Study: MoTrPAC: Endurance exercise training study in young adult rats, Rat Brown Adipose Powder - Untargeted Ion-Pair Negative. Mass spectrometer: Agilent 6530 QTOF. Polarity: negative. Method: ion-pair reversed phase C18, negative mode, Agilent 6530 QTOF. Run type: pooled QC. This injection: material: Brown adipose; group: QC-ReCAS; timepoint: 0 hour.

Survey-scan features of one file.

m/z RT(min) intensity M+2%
518.990 2.48 1.9e3 -
441.008 2.49 5.5e3 -
401.052 2.49 5.3e3 -
505.031 2.49 4.1e3 -
423.032 2.49 3.8e3 -
523.003 2.49 2.4e3 -
494.070 2.49 2.4e3 -
464.987 2.49 2.3e3 -
614.983 2.49 2.2e3 -
449.978 2.49 2.1e3 -
451.986 2.49 1.9e3 -
574.949 2.51 4.5e3 -
234.866 2.51 2.2e3 -
458.928 2.51 1.9e3 -
472.967 2.51 1.8e3 -
456.995 2.53 6.9e3 -
291.989 2.53 4.5e3 -
621.000 2.53 3.9e3 -
720.972 2.53 2.9e3 -
658.941 2.53 2.8e3 -
446.001 2.53 2.1e3 -
540.929 2.53 2.0e3 -
531.979 2.53 1.9e3 -
482.983 2.54 5.2e3 -
545.014 2.54 4.2e3 -
580.984 2.54 3.5e3 -
702.999 2.54 2.5e3 -
353.962 2.54 2.4e3 -
662.987 2.54 2.1e3 -
455.994 2.54 2.1e3 -
696.984 2.54 2.0e3 -
460.911 2.54 1.9e3 -
469.030 2.54 1.8e3 -
538.998 2.56 7.0e3 17
558.966 2.56 4.5e3 -
296.900 2.56 3.8e3 -
656.952 2.56 3.7e3 -
510.934 2.56 3.7e3 -
394.961 2.56 3.5e3 -
318.975 2.56 3.1e3 -
399.985 2.56 2.1e3 -
572.943 2.56 2.0e3 -
159.940 2.56 2.0e3 -
557.967 2.56 2.0e3 -
599.968 2.56 1.9e3 -
738.956 2.56 1.8e3 -
392.965 2.58 7.1e3 -
505.001 2.58 4.1e3 -
598.957 2.58 3.6e3 -
714.959 2.58 3.2e3 -
410.939 2.58 2.9e3 -
374.927 2.58 2.4e3 -
616.927 2.58 2.4e3 -
518.953 2.58 2.3e3 -
652.924 2.58 2.3e3 -
382.012 2.58 2.2e3 -
636.882 2.58 2.1e3 -
627.017 2.58 2.0e3 -
517.964 2.58 2.0e3 -
514.947 2.58 2.0e3 -
431.944 2.58 2.0e3 -
690.911 2.58 1.9e3 -
536.916 2.58 1.8e3 -
798.942 2.58 1.8e3 -
428.932 2.58 1.8e3 -
638.973 2.59 5.5e3 51
476.965 2.59 4.5e3 -
400.979 2.59 4.2e3 -
576.939 2.59 3.5e3 70
429.949 2.59 3.2e3 -
554.870 2.59 3.1e3 -
632.955 2.59 3.1e3 -
378.906 2.59 2.9e3 -
232.976 2.59 2.9e3 -
435.965 2.59 2.7e3 -
450.922 2.59 2.3e3 -
611.923 2.59 2.1e3 -
594.932 2.59 2.1e3 -
572.839 2.59 2.1e3 -
634.950 2.59 2.0e3 -
708.883 2.59 2.0e3 -
498.983 2.61 5.4e3 -
422.998 2.61 5.4e3 -
562.985 2.61 4.1e3 -
494.937 2.61 2.8e3 -
732.932 2.61 2.6e3 -
734.923 2.61 2.4e3 -
334.976 2.61 2.4e3 -
650.929 2.61 2.3e3 -
600.955 2.61 1.9e3 -
532.980 2.61 1.8e3 -
513.943 2.61 1.8e3 -
516.954 2.63 4.8e3 -
387.027 2.63 4.0e3 -
592.937 2.63 3.2e3 -
492.948 2.63 3.0e3 -
217.854 2.63 3.0e3 -
550.952 2.63 2.7e3 -
554.876 2.63 2.7e3 -
396.876 2.63 2.6e3 -
522.972 2.63 2.3e3 -
610.907 2.63 2.2e3 -
616.922 2.63 2.0e3 -
478.978 2.63 2.0e3 -
530.914 2.63 1.9e3 -
796.960 2.63 1.9e3 -
740.944 2.63 1.8e3 -
756.946 2.63 1.8e3 -
618.919 2.63 1.8e3 -
511.951 2.64 3.2e3 -
529.923 2.64 3.1e3 -
532.921 2.64 3.1e3 -
368.922 2.64 3.0e3 -
552.886 2.64 2.9e3 -
267.935 2.64 2.9e3 -
614.921 2.64 2.6e3 -
314.873 2.64 2.4e3 -
468.887 2.64 2.3e3 -
680.963 2.64 2.3e3 -
593.950 2.64 2.3e3 -
370.918 2.64 2.2e3 -
472.867 2.64 2.1e3 -
608.908 2.64 2.1e3 -
587.005 2.64 1.8e3 -
674.941 2.66 2.6e3 -
632.884 2.66 1.9e3 -
378.903 2.68 3.3e3 -
550.889 2.68 2.5e3 -
210.922 2.68 1.9e3 -
534.921 2.69 3.1e3 -
218.007 2.69 2.9e3 -
656.944 2.69 2.6e3 -
390.860 2.69 2.5e3 -
514.957 2.73 2.2e3 -
580.932 2.73 1.9e3 -
532.924 2.78 2.2e3 -
370.923 2.78 1.9e3 -
350.953 2.81 1.9e3 -
369.053 2.98 2.6e3 -
287.050 2.99 3.5e3 -
409.008 2.99 2.6e3 -
305.023 3.01 4.7e3 -
327.005 3.01 3.0e3 -
129.061 3.03 7.1e3 -
232.869 3.14 4.9e3 -
218.006 3.14 2.9e3 -
376.920 3.14 1.9e3 -
558.963 3.16 2.7e3 -
296.096 3.16 2.0e3 -
522.967 3.16 2.0e3 -
517.959 3.16 2.0e3 -
674.943 3.16 1.9e3 -
434.951 3.18 5.0e3 -
658.939 3.18 2.2e3 -
368.923 3.19 2.5e3 -
534.918 3.19 2.5e3 -
189.957 3.21 3.3e3 -
576.937 3.23 2.8e3 -
374.926 3.24 2.2e3 -
554.881 3.24 1.8e3 -
370.919 3.26 2.2e3 -
416.980 3.29 4.5e3 -
334.977 3.29 2.7e3 -
472.864 3.29 2.0e3 -
232.976 3.31 2.8e3 -
352.948 3.31 2.7e3 -
492.946 3.31 2.5e3 -
658.933 3.31 2.0e3 -
436.948 3.33 2.8e3 -
540.969 3.33 2.5e3 -
652.911 3.33 2.0e3 -
578.932 3.33 1.9e3 -
367.914 3.34 2.7e3 -
616.929 3.34 2.2e3 -
550.886 3.34 2.1e3 -
552.883 3.34 1.9e3 -
235.978 3.36 2.1e3 -
634.887 3.36 1.9e3 -
370.925 3.36 1.9e3 -
340.995 3.38 4.2e3 -
734.899 3.39 2.1e3 -
300.009 3.39 2.0e3 -
449.914 3.39 2.0e3 -
600.951 3.39 1.9e3 -
518.951 3.41 3.1e3 -
347.947 3.41 2.8e3 -
358.965 3.41 1.9e3 -
512.932 3.41 1.8e3 -
610.909 3.43 2.2e3 -
202.988 3.44 2.2e3 -
370.920 3.48 2.0e3 -
593.949 3.48 1.9e3 -
494.936 3.49 2.4e3 -
536.915 3.54 2.0e3 -
554.871 3.54 1.8e3 -
491.967 3.54 1.8e3 -
412.934 3.56 2.6e3 -
390.860 3.56 2.3e3 -
531.918 3.56 2.1e3 -
562.986 3.56 2.1e3 -
